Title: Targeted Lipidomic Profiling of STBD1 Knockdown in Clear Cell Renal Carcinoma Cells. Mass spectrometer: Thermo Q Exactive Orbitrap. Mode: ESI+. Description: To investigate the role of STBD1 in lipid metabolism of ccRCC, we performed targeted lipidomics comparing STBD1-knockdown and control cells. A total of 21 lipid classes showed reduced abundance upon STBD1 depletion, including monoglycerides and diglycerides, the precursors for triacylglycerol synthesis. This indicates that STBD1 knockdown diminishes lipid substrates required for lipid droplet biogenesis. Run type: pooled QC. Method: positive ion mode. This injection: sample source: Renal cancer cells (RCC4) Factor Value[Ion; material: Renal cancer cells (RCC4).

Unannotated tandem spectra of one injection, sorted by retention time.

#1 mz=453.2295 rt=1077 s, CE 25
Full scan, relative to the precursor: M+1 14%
strong (>30%): 102.1283

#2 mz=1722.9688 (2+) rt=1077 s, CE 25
strong (>30%): 167.0555 225.0428 239.0950 299.0618 355.0699 359.0284 429.0883
medium (5-30%): 91.0579 97.4815 149.0454 221.0845 240.0961 285.0096 295.1031 300.0623 356.0713 357.0667 360.0274

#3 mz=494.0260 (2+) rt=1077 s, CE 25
strong (>30%): 97.4839 282.3160 327.3743 472.5042 705.7365
medium (5-30%): 141.1025 164.4245 184.1449 235.0267 283.3189 331.8501 473.0076 494.0209 565.6359 660.6735 687.7190 706.7410 930.9871

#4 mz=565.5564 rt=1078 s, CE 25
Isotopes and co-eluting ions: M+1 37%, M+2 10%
strong (>30%): 85.1019 565.5517
medium (5-30%): 83.0863 97.1018 99.1174 109.1018 123.1165 548.6160

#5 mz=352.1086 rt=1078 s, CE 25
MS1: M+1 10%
strong (>30%): 102.1283

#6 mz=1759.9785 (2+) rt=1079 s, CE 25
strong (>30%): 167.0555 225.0429 239.0950 299.0617 355.0698 359.0287 429.0893
medium (5-30%): 91.0580 149.0451 221.0847 240.0960 285.0087 295.1038 300.0627 356.0702 357.0683 360.0291 430.0891

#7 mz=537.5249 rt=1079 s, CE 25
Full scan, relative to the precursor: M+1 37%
strong (>30%): 85.1018
medium (5-30%): 79.0090 225.2191

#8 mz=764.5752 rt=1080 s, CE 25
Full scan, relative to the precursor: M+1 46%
strong (>30%): 102.1283

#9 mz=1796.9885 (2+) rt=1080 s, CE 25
strong (>30%): 91.0580 167.0554 225.0430 239.0951 299.0620 355.0700 359.0287 429.0896
medium (5-30%): 97.4843 149.0448 221.0841 240.0958 285.0097 295.1040 300.0621 356.0714 357.0691 360.0293

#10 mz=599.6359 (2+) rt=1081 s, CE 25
strong (>30%): 599.6351
medium (5-30%): 522.5984
weak (<5%): 79.3779 97.4845 116.5129 119.5642 145.4810 154.6934 198.7119 208.8237 268.4214 271.5054 338.8438 339.3397 459.3543 548.6154 652.3129

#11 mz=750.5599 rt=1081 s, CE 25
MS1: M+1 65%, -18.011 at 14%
strong (>30%): 88.1128

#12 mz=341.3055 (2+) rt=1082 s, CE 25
strong (>30%): 88.9115 90.1712 95.0863 97.1020 97.4833 98.4435 104.4585 109.1017 135.0381 299.2586 332.5970 341.3056 359.0263 371.3226 503.1329 524.8320 578.5388 663.1489

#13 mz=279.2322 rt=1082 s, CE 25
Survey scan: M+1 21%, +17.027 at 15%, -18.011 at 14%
strong (>30%): 95.0858 149.0236 279.2315
medium (5-30%): 80.9485 81.0705 90.9772 93.0703 109.1017 121.1018 133.1018 141.1268 149.0961 243.2106 261.2209 274.3211

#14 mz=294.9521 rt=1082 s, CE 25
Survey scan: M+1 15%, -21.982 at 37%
strong (>30%): 277.2173 294.9514
medium (5-30%): 101.0179 109.1014 142.1070 221.0434

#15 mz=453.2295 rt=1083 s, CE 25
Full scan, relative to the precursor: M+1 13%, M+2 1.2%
strong (>30%): 102.1283
weak (<5%): 422.6189

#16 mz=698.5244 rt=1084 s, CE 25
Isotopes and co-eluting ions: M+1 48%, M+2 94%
strong (>30%): 698.5237
weak (<5%): 119.0859 178.1387 358.6649 423.2721

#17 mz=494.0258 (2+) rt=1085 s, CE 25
strong (>30%): 282.3159 472.5034 473.0068 705.7311
medium (5-30%): 81.6000 82.0627 97.4802 97.4854 123.3792 146.4790 181.7299 327.3723 565.6385 660.6761

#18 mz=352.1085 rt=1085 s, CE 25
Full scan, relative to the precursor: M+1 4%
strong (>30%): 102.1283
medium (5-30%): 118.0903 230.2684 306.1924

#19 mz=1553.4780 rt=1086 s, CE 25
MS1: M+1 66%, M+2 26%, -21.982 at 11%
strong (>30%): 419.3874 787.7329 788.7299
medium (5-30%): 77.8479 96.2867 97.4827 128.3079 174.4840 268.1167 300.7512 358.4323 457.5474 508.7682 525.0684 762.8546 1018.1454 1095.3158

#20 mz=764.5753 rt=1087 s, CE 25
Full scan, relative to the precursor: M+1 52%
strong (>30%): 102.1283

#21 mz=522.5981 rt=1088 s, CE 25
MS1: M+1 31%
strong (>30%): 522.5982
weak (<5%): 131.0798 133.0887 156.8490 184.0740 197.1789 252.2903 466.1060

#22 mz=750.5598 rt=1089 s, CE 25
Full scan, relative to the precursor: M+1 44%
strong (>30%): 88.1128

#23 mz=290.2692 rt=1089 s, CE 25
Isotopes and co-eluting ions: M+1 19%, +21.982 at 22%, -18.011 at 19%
strong (>30%): 290.2674
medium (5-30%): 242.2482
weak (<5%): 122.0818 179.7876 248.8116

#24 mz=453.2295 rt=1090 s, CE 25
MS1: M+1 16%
strong (>30%): 102.1282

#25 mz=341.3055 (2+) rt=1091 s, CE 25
strong (>30%): 81.0707 83.0864 85.1027 95.0860 97.1017 97.4827 109.1014 116.8657 183.6794 215.6732 284.5552 341.3054 366.2750 419.1830

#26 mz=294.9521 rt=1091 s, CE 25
strong (>30%): 277.2163 294.9516
medium (5-30%): 90.9772 133.1011 165.9288 219.2276

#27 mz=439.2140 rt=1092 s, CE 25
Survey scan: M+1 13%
strong (>30%): 88.1128 102.1282
medium (5-30%): 227.7399 239.1489

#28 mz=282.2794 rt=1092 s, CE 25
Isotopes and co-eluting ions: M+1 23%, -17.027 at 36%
strong (>30%): 80.9486 247.2419 282.2785
medium (5-30%): 83.0862 95.0864 97.1019 142.1223 265.2518

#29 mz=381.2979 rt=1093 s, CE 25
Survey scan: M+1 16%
strong (>30%): 99.0831 207.9625 351.8838 381.3002
medium (5-30%): 243.1554

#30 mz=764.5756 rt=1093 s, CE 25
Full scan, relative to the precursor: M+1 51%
strong (>30%): 102.1283

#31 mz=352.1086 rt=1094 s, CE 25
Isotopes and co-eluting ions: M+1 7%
strong (>30%): 102.1283
medium (5-30%): 232.8127 335.2940

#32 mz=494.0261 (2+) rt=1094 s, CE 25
strong (>30%): 282.3155 327.3730 353.3680 472.5027 705.7297
medium (5-30%): 97.4800 105.0463 108.0675 134.1899 217.0604 260.4721 325.9031 473.0046 653.0195 795.0649

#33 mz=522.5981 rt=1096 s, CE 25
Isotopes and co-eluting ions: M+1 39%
strong (>30%): 522.5978
medium (5-30%): 97.4828
weak (<5%): 78.1603 78.6485 92.5151 119.8942 132.5538 222.4940

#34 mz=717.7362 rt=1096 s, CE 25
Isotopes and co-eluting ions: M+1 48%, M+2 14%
strong (>30%): 125.1075 593.6345
medium (5-30%): 228.8457 270.9532 352.1381 546.9227 674.6880 688.7043 717.7292

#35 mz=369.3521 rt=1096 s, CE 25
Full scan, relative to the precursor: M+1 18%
strong (>30%): 83.0863 95.0867 293.9064 369.3487

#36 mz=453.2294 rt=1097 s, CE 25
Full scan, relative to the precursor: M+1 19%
strong (>30%): 102.1283

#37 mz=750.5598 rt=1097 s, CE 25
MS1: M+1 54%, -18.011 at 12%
strong (>30%): 88.1128

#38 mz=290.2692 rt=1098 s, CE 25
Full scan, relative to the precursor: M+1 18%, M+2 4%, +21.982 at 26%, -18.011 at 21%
strong (>30%): 290.2674
medium (5-30%): 242.2483
weak (<5%): 122.0815

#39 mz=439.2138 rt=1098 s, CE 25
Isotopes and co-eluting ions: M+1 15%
strong (>30%): 102.1283
medium (5-30%): 88.1128 89.0603 371.3403

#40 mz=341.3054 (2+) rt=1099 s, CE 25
strong (>30%): 95.0861 97.4844 127.1122 299.2579 339.5268 341.3053 359.0322
medium (5-30%): 88.3055 97.1022 97.4790 99.9318 165.6111 241.9662 267.8635 268.1588

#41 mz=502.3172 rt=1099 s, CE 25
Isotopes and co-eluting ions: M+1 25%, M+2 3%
strong (>30%): 88.1128
medium (5-30%): 169.1622 241.1609 432.0713

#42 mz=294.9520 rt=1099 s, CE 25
strong (>30%): 277.2163 294.9516
medium (5-30%): 78.0736 158.9248

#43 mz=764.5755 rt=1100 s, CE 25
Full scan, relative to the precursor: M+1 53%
strong (>30%): 102.1283

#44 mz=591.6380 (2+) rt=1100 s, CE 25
strong (>30%): 591.6376
medium (5-30%): 97.4814
weak (<5%): 77.2187 80.3087 85.9439 94.1296 136.4953 158.0388 160.3129 168.2447 299.0587 534.5981 548.6157 605.6010 634.6625 709.5095 956.5073

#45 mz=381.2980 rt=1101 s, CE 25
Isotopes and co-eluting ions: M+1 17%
strong (>30%): 381.2986
medium (5-30%): 119.0474 189.8849 246.1313

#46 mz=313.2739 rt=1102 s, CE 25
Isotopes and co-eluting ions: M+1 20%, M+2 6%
strong (>30%): 97.1019 271.2261 313.2717
medium (5-30%): 80.9485 83.0865 95.0861 104.0345 121.1012 235.2041 253.2167 276.2575

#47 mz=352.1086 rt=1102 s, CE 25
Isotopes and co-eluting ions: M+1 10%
strong (>30%): 102.1283
medium (5-30%): 237.7659 335.2940

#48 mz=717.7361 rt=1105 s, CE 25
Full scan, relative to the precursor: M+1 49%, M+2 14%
strong (>30%): 125.1078 578.9481 593.6364
medium (5-30%): 212.1502 303.0604 674.6855 717.7280

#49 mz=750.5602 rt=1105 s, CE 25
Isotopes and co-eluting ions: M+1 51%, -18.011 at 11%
strong (>30%): 88.1127

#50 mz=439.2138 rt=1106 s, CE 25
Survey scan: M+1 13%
strong (>30%): 88.1128 97.4839 102.1284
medium (5-30%): 118.4623 119.3133

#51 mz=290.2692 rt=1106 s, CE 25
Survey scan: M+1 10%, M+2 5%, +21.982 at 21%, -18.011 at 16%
strong (>30%): 290.2675
medium (5-30%): 242.2483
weak (<5%): 122.0815 215.9008

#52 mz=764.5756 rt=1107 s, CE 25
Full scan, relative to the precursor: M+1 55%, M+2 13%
strong (>30%): 102.1283

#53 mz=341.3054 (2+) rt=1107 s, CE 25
strong (>30%): 94.2002 95.0856 97.1020 97.4813 122.7225 126.0299 140.6270 179.2013 185.3477 226.2191 263.2370 276.9146 299.2587 302.4803 341.3047 430.8581 502.7581 566.2086

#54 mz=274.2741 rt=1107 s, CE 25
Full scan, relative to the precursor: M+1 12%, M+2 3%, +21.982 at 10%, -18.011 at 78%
strong (>30%): 274.2742
weak (<5%): 256.2635

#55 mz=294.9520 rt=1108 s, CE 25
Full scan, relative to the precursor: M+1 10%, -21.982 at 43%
strong (>30%): 277.2168 294.9524
medium (5-30%): 109.0213 125.8595 180.0658

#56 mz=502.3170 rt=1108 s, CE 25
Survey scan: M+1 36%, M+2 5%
strong (>30%): 88.1128
medium (5-30%): 108.9113 296.2771 327.1097 352.3739 383.4727

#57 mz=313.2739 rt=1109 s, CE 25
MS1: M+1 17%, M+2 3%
strong (>30%): 95.0860 271.2252 313.2721
medium (5-30%): 80.9486 81.0705 97.1015 293.7228

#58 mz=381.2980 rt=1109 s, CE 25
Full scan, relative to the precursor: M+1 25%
strong (>30%): 97.4809 176.2171 381.2985
medium (5-30%): 80.4918 90.1762 96.8891 177.6979

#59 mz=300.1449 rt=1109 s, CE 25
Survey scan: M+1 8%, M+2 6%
strong (>30%): 300.1449
medium (5-30%): 97.4839
weak (<5%): 77.6684 80.5889 83.8166 96.4544 97.0565 110.6272 113.7824 116.1893 124.6481 166.2823 196.6213 262.1513

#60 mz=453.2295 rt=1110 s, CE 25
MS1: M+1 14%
strong (>30%): 102.1283

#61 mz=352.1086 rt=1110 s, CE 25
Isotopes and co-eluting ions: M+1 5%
strong (>30%): 102.1283
weak (<5%): 100.0439 308.8149

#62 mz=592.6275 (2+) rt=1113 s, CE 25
strong (>30%): 592.6283
medium (5-30%): 87.0748 97.4803 122.0602 138.0109 222.4249 248.0618 278.6970 503.2631 836.5552 860.6301

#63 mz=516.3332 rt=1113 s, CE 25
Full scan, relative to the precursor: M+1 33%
strong (>30%): 97.4831 102.1281
medium (5-30%): 77.2147 119.0855

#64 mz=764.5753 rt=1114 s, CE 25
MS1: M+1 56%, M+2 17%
strong (>30%): 102.1283

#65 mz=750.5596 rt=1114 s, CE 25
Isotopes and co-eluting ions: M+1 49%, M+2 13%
strong (>30%): 88.1127

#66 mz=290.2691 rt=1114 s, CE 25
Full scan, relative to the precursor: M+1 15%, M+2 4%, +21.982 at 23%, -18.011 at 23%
strong (>30%): 290.2676
medium (5-30%): 122.0817 242.2482
weak (<5%): 105.9060 109.9347

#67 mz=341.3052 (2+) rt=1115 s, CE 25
strong (>30%): 82.9923 83.0862 95.0862 97.1020 97.4803 212.5936 299.2576 341.3044 447.3469 464.3079 548.9498 558.8546
medium (5-30%): 123.1180 124.4778 135.3841 137.0965

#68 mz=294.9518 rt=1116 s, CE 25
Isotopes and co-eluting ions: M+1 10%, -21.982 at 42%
strong (>30%): 294.9510
medium (5-30%): 116.8351 139.8750 197.2536

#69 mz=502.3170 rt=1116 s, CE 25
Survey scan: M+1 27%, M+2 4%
strong (>30%): 88.1128
medium (5-30%): 291.2291 379.7541 407.8685 439.6631 471.6891

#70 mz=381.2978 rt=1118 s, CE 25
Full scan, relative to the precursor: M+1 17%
strong (>30%): 97.4854 381.2985
medium (5-30%): 82.4448 97.4799 114.9494 117.6909 291.8243

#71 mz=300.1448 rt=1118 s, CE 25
strong (>30%): 300.1446
weak (<5%): 80.9483 99.0491 106.0653

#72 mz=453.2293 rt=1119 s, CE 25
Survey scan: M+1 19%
strong (>30%): 102.1283
medium (5-30%): 97.4827
weak (<5%): 229.6158

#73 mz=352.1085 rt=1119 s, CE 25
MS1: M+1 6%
strong (>30%): 102.1283

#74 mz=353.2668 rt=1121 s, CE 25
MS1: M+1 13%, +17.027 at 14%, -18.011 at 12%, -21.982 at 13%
strong (>30%): 80.9489 102.1287 103.1316 105.9336 278.7145 301.8195 353.2652
